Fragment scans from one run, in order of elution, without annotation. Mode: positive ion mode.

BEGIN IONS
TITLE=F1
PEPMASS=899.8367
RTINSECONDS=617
575.5017 119
576.5052 198
599.5018 555
600.5056 999
601.5176 526
602.5201 925
603.5329 303
604.5358 571
625.5168 112
626.5203 239
628.5359 79
864.7484 132
882.7598 776
896.9197 75
END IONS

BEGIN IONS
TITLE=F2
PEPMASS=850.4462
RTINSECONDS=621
549.4855 517
550.4888 633
551.4989 437
552.5057 333
553.5107 60
575.5016 673
576.5052 999
577.5137 547
578.5211 454
579.5215 76
603.5345 80
604.5361 94
832.7431 41
848.7683 109
END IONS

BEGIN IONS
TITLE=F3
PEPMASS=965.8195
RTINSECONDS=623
59.0630 21
577.5046 14
600.5126 29
879.7457 53
880.7413 999
883.7333 12
905.6309 24
965.8223 281
END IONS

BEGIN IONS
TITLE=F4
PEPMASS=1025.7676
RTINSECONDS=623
116.9684 128
168.9880 66
195.0354 999
651.5190 52
1025.7775 447
END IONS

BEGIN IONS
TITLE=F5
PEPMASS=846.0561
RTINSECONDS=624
237.0356 134
563.5031 412
743.6190 474
827.7074 999
END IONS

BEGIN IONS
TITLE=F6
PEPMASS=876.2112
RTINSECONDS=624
263.2362 34
265.2521 28
313.2729 19
575.5009 540
576.5042 956
577.5156 490
578.5190 800
601.5163 504
602.5204 999
603.5314 53
604.5346 101
840.7507 29
858.7588 157
872.9987 29
END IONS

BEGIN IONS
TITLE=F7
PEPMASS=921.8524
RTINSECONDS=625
245.2272 47
247.2405 74
263.2364 78
265.2523 150
337.2737 37
339.2872 123
575.4993 63
599.5012 63
601.5147 999
603.5309 895
627.5364 41
865.7709 37
883.7654 117
900.7963 62
END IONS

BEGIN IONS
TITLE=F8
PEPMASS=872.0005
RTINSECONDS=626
263.2620 45
265.2563 58
563.5020 999
565.5239 85
573.4739 67
575.5040 216
577.5156 445
589.5125 370
589.5366 136
591.5115 68
591.5363 104
601.5137 44
603.5295 505
613.6060 39
END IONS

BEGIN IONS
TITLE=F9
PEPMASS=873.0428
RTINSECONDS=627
245.2263 42
551.5001 36
573.4872 267
575.5006 999
577.5145 241
590.5175 31
599.5018 673
601.5132 144
601.5286 34
601.5513 44
603.5186 35
616.6147 121
854.8000 38
855.7441 233
END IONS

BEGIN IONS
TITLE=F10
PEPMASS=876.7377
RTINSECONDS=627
263.2370 29
575.5010 267
576.5052 779
577.5109 999
578.5201 746
579.5239 765
601.5170 213
602.5205 779
603.5245 956
604.5341 106
605.5381 109
841.7518 37
859.7623 218
874.0023 44
END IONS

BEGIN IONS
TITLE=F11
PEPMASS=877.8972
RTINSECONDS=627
575.4963 112
576.5039 599
577.5103 927
578.5153 999
579.5255 736
580.5278 543
601.5130 75
602.5207 430
603.5245 844
604.5274 744
605.5374 83
606.5436 86
860.7678 226
874.9965 37
END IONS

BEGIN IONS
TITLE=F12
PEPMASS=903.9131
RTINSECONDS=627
578.5195 67
579.5274 55
580.5262 42
600.5046 63
601.5135 223
602.5197 563
603.5251 934
604.5307 999
605.5405 595
606.5439 482
629.5436 69
630.5447 90
868.7697 54
886.7835 399
END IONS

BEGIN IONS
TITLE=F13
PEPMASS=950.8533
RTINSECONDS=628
295.2427 32
313.2530 53
339.2893 51
577.5168 38
603.5335 999
604.5325 33
605.5468 33
627.5320 48
629.5498 107
649.5181 55
651.5335 397
653.5479 32
677.5529 27
933.7878 211
END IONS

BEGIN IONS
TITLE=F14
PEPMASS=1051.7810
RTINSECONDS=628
116.9656 65
152.9946 40
168.9860 35
195.0373 999
265.2552 18
363.2972 10
559.4717 39
603.5024 40
603.5269 404
651.5251 191
651.5509 139
905.7577 82
933.7801 50
1051.7771 853
END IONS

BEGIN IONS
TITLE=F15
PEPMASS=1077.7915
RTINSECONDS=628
116.9691 64
195.0361 999
195.1297 12
882.7370 26
907.7520 27
1077.8035 984
END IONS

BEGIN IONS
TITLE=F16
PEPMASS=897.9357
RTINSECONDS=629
577.5112 27
589.5206 41
592.5356 43
600.5170 53
611.4975 51
612.5088 82
614.5385 63
614.6270 40
615.5366 23
624.4999 88
879.7499 70
894.7523 999
894.9314 28
897.9283 62
END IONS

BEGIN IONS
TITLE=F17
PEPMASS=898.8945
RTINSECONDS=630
287.2377 93
313.2748 97
551.5028 202
573.4876 133
575.5017 251
577.5173 937
599.5081 892
601.5151 999
603.5291 202
616.5999 326
625.5194 343
627.5376 167
634.6213 296
881.7487 418
END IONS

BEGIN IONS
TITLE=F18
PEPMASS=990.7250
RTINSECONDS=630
575.4969 87
599.5051 30
604.5480 30
645.5646 55
905.7228 98
905.7543 601
905.8348 28
909.5215 28
930.5615 47
932.7651 216
932.7927 91
955.5732 19
955.5994 19
990.7373 999
END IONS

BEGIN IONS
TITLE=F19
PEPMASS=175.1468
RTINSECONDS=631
79.0573 24
91.0574 117
91.0631 52
105.0725 97
119.0840 119
119.0971 89
133.1030 152
133.1121 94
175.1506 999
END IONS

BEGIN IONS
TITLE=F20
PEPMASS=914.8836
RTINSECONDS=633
589.5184 65
591.5293 91
601.5173 680
603.5341 179
615.5328 999
617.5489 762
627.5346 125
629.5441 59
632.6319 237
634.6503 85
650.6469 104
856.7452 60
896.8758 145
897.7894 231
END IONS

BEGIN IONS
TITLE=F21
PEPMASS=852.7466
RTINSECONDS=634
239.2362 16
240.2414 14
550.4887 14
551.5011 199
552.5050 561
553.5080 526
577.5172 264
578.5218 864
579.5244 999
580.5358 11
581.5401 11
835.7710 23
850.0864 15
END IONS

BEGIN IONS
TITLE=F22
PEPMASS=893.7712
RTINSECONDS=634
59.0636 35
60.0919 9
264.2722 12
551.5083 80
576.4243 18
577.5168 77
578.5173 27
579.5340 18
610.5411 19
699.4974 70
828.6340 16
858.6937 33
858.7589 100
893.7598 999
END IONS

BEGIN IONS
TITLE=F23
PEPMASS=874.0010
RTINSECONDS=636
264.2622 306
265.2685 934
574.4934 404
575.5029 665
576.5042 999
576.5313 381
577.5111 286
600.4969 783
601.5058 340
602.5164 389
615.6508 442
616.6207 246
617.6396 640
856.7353 348
END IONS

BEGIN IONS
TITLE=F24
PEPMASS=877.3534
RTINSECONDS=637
265.2525 26
575.5003 43
575.6913 12
577.5167 999
578.5229 24
579.5311 35
603.5320 620
604.5380 18
605.5473 11
859.7720 26
END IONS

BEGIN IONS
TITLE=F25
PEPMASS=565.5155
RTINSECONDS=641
57.0749 44
83.0881 32
109.1027 24
195.0346 131
268.9394 19
329.0099 64
371.0569 314
505.2242 13
565.5197 999
END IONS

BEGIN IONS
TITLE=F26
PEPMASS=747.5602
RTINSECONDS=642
135.1175 24
147.1185 43
201.1835 11
203.1751 11
233.2271 28
257.2263 10
259.2449 17
319.1946 362
369.3502 318
379.2137 148
379.2774 30
379.2951 15
671.5619 14
747.5590 999
END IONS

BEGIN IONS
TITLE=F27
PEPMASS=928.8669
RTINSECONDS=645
271.2415 58
289.2529 86
339.2893 69
341.3047 68
577.5171 56
579.5339 154
601.5179 230
603.5328 139
605.5476 999
627.5332 497
629.5483 671
631.5644 204
655.5656 159
911.8044 265
END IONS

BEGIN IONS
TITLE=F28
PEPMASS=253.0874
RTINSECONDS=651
58.8911 15
59.0649 442
88.9394 27
114.9538 35
116.9689 871
134.9800 59
152.9906 39
192.9990 10
195.0366 999
253.0897 74
END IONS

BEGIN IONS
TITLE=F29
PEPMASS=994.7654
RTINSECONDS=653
623.5055 177
625.5324 178
647.5831 251
653.5609 242
673.6108 553
737.7001 482
738.6648 193
738.7021 836
909.7846 999
911.4929 214
959.8519 147
977.8690 444
991.6955 298
994.7629 149
END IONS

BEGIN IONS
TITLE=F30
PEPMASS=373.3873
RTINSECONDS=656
81.0712 286
96.0883 415
116.9687 229
117.9762 459
149.1274 258
150.1239 129
175.1603 280
178.1657 282
195.0432 295
196.0403 148
220.2227 471
222.2201 158
246.2238 664
357.0637 999
END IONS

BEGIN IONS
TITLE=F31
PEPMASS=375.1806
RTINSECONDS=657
116.9671 154
230.8823 54
232.9865 109
314.9919 999
315.0148 285
END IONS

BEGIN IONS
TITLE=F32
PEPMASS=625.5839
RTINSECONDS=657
81.0760 108
195.0350 290
243.2161 100
263.2635 26
299.2728 28
369.3486 555
431.3845 100
625.5888 999
END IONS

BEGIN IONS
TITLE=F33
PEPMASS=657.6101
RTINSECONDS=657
121.1027 10
135.1180 29
147.1198 14
203.1758 8
245.2299 14
289.2700 288
369.3504 155
592.3713 7
592.3856 22
622.4434 37
657.6132 999
END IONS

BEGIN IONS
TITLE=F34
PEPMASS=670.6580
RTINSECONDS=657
135.1177 18
147.1174 22
149.1324 32
161.1340 31
162.1332 21
175.1461 17
176.1507 18
234.2277 25
244.2131 18
288.2779 28
369.1781 18
369.3516 413
370.3544 999
371.3578 714
END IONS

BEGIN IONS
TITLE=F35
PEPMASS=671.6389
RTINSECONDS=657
148.1231 65
218.2000 40
259.2399 172
303.2247 105
369.3491 468
370.3545 887
371.3588 999
372.3567 264
372.3781 181
671.6425 104
END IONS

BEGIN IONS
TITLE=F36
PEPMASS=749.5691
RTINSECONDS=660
135.1183 21
147.1195 25
161.1313 67
175.1459 30
201.1642 17
287.2763 34
321.2113 214
369.3520 619
369.3748 35
370.3564 31
381.2294 150
381.2598 24
673.5929 47
749.5757 999
END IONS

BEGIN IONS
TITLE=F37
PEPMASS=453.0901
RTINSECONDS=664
217.0171 486
256.9517 39
259.0648 999
453.0912 503
END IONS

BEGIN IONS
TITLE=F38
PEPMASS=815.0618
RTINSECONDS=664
184.0724 16
232.9844 47
324.9035 59
340.9162 85
427.0106 547
602.9827 28
603.0289 884
620.9533 29
621.0411 999
797.0540 519
797.0905 90
815.0638 302
END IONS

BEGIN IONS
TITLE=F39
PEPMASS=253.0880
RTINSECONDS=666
59.0648 413
88.9381 30
114.9526 28
116.9687 787
134.9795 65
152.9899 26
193.0037 11
195.0367 999
253.0893 55
END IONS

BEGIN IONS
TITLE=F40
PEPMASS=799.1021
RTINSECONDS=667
217.0174 545
393.0341 16
411.0462 999
587.0508 80
587.0797 23
605.0723 291
781.0745 44
799.1072 146
END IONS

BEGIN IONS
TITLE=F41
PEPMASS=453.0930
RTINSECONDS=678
217.0172 323
259.0649 999
453.0920 275
END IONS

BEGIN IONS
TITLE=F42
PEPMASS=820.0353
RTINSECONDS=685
393.0358 293
394.0443 187
625.9957 244
626.0684 63
699.8897 33
757.8267 52
759.7948 35
761.9718 52
775.8948 88
802.0045 36
802.8156 36
802.8895 53
803.6072 36
820.0447 999
END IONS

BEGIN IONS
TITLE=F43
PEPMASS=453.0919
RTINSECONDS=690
217.0172 314
259.0650 999
453.0917 255
END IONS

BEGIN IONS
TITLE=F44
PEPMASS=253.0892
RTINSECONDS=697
59.0644 436
88.9385 26
114.9528 32
116.9687 792
134.9789 63
152.9897 32
195.0361 999
253.0894 102
END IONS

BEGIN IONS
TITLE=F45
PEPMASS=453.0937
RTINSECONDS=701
217.0178 307
259.0643 999
453.0936 265
END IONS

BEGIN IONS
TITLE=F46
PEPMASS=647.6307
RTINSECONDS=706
57.0394 11
71.0928 19
85.1030 15
113.1313 11
217.0196 21
239.0063 11
259.0641 47
452.9937 11
453.0801 15
453.3328 15
589.4103 17
628.9864 27
629.5328 40
647.6300 999
END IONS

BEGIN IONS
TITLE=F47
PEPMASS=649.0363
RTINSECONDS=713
239.0000 244
352.8674 26
454.9751 210
455.0105 999
630.9913 426
649.0269 163
END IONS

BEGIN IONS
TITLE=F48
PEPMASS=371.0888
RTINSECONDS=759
116.9688 513
118.9850 21
134.9785 45
152.9890 19
159.0145 22
184.8557 52
195.0361 999
266.9994 28
268.9494 105
295.0015 28
310.9966 132
329.0075 297
353.0437 66
355.0683 34
END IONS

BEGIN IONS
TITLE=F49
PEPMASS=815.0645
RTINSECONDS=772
232.9832 23
324.9069 51
340.9034 13
427.0112 526
445.0203 33
500.9237 16
560.9820 11
603.0275 970
621.0380 999
797.0582 625
815.0682 425
END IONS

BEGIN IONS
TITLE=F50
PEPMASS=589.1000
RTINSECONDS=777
200.0494 21
201.0462 397
371.0620 43
395.0734 999
395.0987 102
END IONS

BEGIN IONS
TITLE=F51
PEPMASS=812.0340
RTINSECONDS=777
371.8783 14
441.9900 288
515.9083 67
575.9656 84
618.0049 999
618.0323 41
812.0284 338
END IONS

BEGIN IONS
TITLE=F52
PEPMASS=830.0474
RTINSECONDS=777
441.9807 129
442.0037 112
618.0067 999
636.0070 16
812.0266 216
812.0417 37
END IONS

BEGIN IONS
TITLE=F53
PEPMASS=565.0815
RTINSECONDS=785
116.9686 36
195.0361 266
268.9494 34
295.0018 10
310.9969 56
329.0075 138
353.0443 30
371.0540 999
565.0803 83
END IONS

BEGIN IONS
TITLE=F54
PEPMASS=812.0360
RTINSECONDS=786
353.0470 22
355.8789 19
441.9887 146
515.8930 23
515.9178 10
531.9009 43
533.9091 37
575.9550 41
618.0054 999
751.7975 10
751.8252 14
812.0336 281
END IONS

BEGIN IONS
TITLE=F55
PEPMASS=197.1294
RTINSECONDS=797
88.9378 122
113.0350 180
113.0476 74
114.9539 55
116.9693 999
117.9717 262
118.9773 92
134.9791 14
135.9823 14
155.0837 256
155.1155 15
155.9783 15
155.9842 23
197.1303 373
END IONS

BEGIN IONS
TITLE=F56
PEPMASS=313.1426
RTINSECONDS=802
91.0561 999
118.0865 313
119.0903 336
149.0236 945
205.0854 227
205.1056 43
239.0729 46
313.1447 421
END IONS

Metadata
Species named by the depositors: Homo sapiens/Rattus norvegicus
This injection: method: QTOF positive mode
Data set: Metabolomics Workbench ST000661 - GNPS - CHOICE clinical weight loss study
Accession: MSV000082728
